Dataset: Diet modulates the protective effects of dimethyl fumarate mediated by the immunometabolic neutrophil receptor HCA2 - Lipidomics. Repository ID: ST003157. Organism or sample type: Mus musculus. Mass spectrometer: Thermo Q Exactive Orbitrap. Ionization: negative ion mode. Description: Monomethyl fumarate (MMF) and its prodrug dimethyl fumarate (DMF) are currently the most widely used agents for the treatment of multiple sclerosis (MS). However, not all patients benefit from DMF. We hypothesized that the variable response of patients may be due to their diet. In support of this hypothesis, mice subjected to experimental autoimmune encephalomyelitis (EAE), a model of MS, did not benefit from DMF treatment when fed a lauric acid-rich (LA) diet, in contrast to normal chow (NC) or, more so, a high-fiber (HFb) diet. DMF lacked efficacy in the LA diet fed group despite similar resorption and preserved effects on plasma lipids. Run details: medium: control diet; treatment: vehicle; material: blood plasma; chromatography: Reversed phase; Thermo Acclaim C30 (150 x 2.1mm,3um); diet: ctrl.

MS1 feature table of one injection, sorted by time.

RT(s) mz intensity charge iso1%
966 1335.606 2.1e5 1 53
966 868.643 1.3e5 - -
966 1593.538 1.3e5 1 63
966 1539.568 1.1e5 1 54
966 1338.577 8.3e4 1 89
966 1406.565 8.0e4 1 68
966 1661.530 6.6e4 1 82
966 1474.550 5.5e4 1 80
966 1675.543 5.4e4 - -
966 966.580 5.0e4 - -
966 1331.545 4.9e4 - -
966 1144.670 4.9e4 1 104
966 1433.602 4.3e4 - -
966 1729.514 4.0e4 - -
966 1583.507 3.9e4 - -
966 948.704 3.3e4 - -
968 541.464 9.2e4 1 33
968 1447.534 7.5e4 1 77
968 1607.555 6.4e4 1 61
970 858.639 1.0e5 - -
970 668.622 6.5e4 - -
970 1517.523 3.8e4 - -
970 676.398 3.7e4 - -
971 1053.764 9.6e4 1 66
971 757.626 4.9e4 - -
971 429.152 3.6e4 - -
974 876.613 4.6e5 1 48
974 944.601 2.3e5 1 58
974 1012.589 1.7e5 1 70
974 920.677 1.5e5 1 58
974 1080.575 1.4e5 1 58
974 770.608 1.3e5 1 48
974 1148.564 1.1e5 1 64
974 730.578 7.7e4 - -
974 1284.537 5.0e4 1 67
974 842.760 4.6e4 - -
974 1352.526 4.2e4 1 62
974 537.902 3.9e4 - -
974 988.667 3.2e4 - -
975 859.663 6.9e5 1 55
975 978.651 2.8e5 1 51
975 886.702 2.8e5 1 60
975 856.692 1.3e5 - -
975 1090.853 1.1e5 1 78
975 1046.640 1.0e5 1 64
975 1216.551 7.2e4 1 89
975 1114.628 6.3e4 1 42
975 958.576 4.9e4 1 53
975 956.653 4.3e4 - -
975 919.699 4.3e4 - -
975 1104.575 4.2e4 1 76
975 924.616 4.1e4 - -
975 926.620 3.8e4 - -
975 1172.563 3.2e4 - -
975 1182.613 3.2e4 - -
978 828.697 5.6e5 1 56
978 678.607 3.5e5 1 44
978 632.601 2.1e5 1 43
978 942.690 2.1e5 1 67
978 864.676 1.7e5 1 55
978 1056.744 1.1e5 1 69
978 668.578 1.1e5 - -
978 924.675 1.0e5 - -
978 695.597 9.7e4 1 51
978 843.641 8.6e4 - -
978 960.563 6.8e4 - -
978 1010.677 5.6e4 1 68
978 384.936 5.1e4 - -
978 892.694 4.9e4 - -
978 1028.546 3.4e4 - -
980 756.594 4.7e5 1 44
980 693.549 1.3e5 1 42
980 900.612 1.2e5 1 60
980 824.581 9.9e4 1 56
980 968.600 6.0e4 1 65
980 1036.588 5.5e4 1 58
980 892.569 4.9e4 - -
980 895.665 4.9e4 - -
980 634.616 4.3e4 - -
980 311.202 3.9e4 - -
980 910.623 3.6e4 - -
982 832.625 3.3e5 1 54
982 714.846 6.7e4 - -
983 1510.942 6.0e4 1 91
983 352.855 5.1e4 - -
983 990.682 4.6e4 1 58
983 1075.660 4.3e4 1 48
983 814.681 3.4e4 - -
985 922.695 2.2e5 1 58
985 820.648 1.8e5 1 50
985 785.628 6.9e4 - -
985 852.614 5.6e4 - -
985 497.140 3.6e4 - -
986 791.584 3.4e5 1 54
986 859.574 1.8e5 1 55
986 927.560 1.3e5 1 50
986 995.549 1.2e5 1 50
986 1131.523 8.0e4 1 61
986 699.638 7.7e4 - -
986 942.586 7.3e4 1 68
986 1010.574 6.6e4 1 57
986 1199.511 6.4e4 1 62
986 1214.534 4.2e4 - -
986 557.496 3.2e4 - -
986 778.580 3.2e4 - -
989 806.609 6.9e5 1 53
989 847.665 2.1e5 1 27
989 874.599 1.5e5 1 53
989 1018.745 1.0e5 1 53
989 1063.537 9.4e4 1 59
989 682.638 7.1e4 - -
989 654.607 6.2e4 - -
989 800.582 6.1e4 1 71
989 1078.560 5.7e4 - -
989 605.890 5.1e4 - -
989 728.645 5.0e4 - -
989 1146.546 4.9e4 - -
989 666.643 4.9e4 - -
989 466.940 4.7e4 - -
989 1267.499 4.5e4 1 78
989 1335.485 3.8e4 - -
989 565.127 3.6e4 - -
989 698.875 3.5e4 - -
990 834.641 4.3e5 - -
990 732.594 3.3e5 1 46
990 656.888 2.6e5 1 13
990 902.629 1.1e5 - -
990 953.697 9.2e4 1 66
990 678.643 8.8e4 1 44
990 724.647 8.3e4 1 44
990 726.541 5.7e4 - -
990 1038.603 4.9e4 - -
990 782.835 4.6e4 - -
990 970.617 4.3e4 - -
990 972.742 4.0e4 - -
990 786.634 3.9e4 - -
990 766.863 3.7e4 - -
990 1121.766 3.6e4 1 77
990 1106.592 3.4e4 - -
990 728.861 3.4e4 - -
990 1010.842 3.2e4 - -
992 736.648 4.4e5 1 50
992 885.709 3.9e5 1 46
992 791.539 2.5e5 1 60
992 940.800 2.1e5 1 66
992 808.521 2.1e5 1 46
992 781.510 1.7e5 - -
992 706.638 1.6e5 1 59
992 774.528 1.5e5 1 51
992 792.863 1.4e5 - -
992 1020.745 1.3e5 1 62
992 774.560 1.1e5 1 45
992 860.851 8.3e4 - -
992 769.649 7.3e4 1 44
992 1163.753 7.0e4 1 90
992 728.540 6.9e4 - -
992 390.375 4.9e4 - -
992 541.463 4.5e4 - -
992 1088.733 3.7e4 - -
992 1064.813 3.3e4 - -
994 826.597 4.5e5 1 50
994 826.680 4.2e5 1 44
994 872.680 3.8e5 1 48
994 894.585 2.3e5 1 49
994 724.875 1.9e5 1 17
994 1030.559 1.7e5 1 40
994 962.572 1.7e5 1 68
994 900.671 1.5e5 1 56
994 1098.548 1.2e5 1 49
994 1166.535 1.0e5 1 42
994 940.673 9.9e4 - -
994 812.515 7.3e4 - -
994 1302.511 6.1e4 - -
994 1032.743 5.9e4 - -
994 1234.521 5.7e4 1 67
994 510.883 5.6e4 - -
994 1008.667 5.2e4 - -
994 1021.685 4.4e4 1 76
994 942.854 4.2e4 - -
994 660.874 4.0e4 - -
994 632.927 3.9e4 - -
994 630.888 3.7e4 - -
994 1089.673 3.7e4 - -
994 1370.498 3.7e4 - -
997 847.697 4.7e5 1 54
997 588.899 3.4e5 1 11
997 738.891 1.1e5 - -
997 729.546 9.8e4 1 45
997 646.858 7.1e4 - -
997 964.661 7.1e4 - -
997 928.839 6.3e4 - -
997 874.867 5.9e4 - -
997 996.824 5.2e4 - -
997 673.878 4.0e4 - -
997 832.665 3.8e4 - -
997 825.687 3.3e4 - -
999 896.677 3.9e5 1 59
999 806.878 7.4e4 - -
999 787.671 6.6e4 - -
1001 688.603 4.1e5 1 45
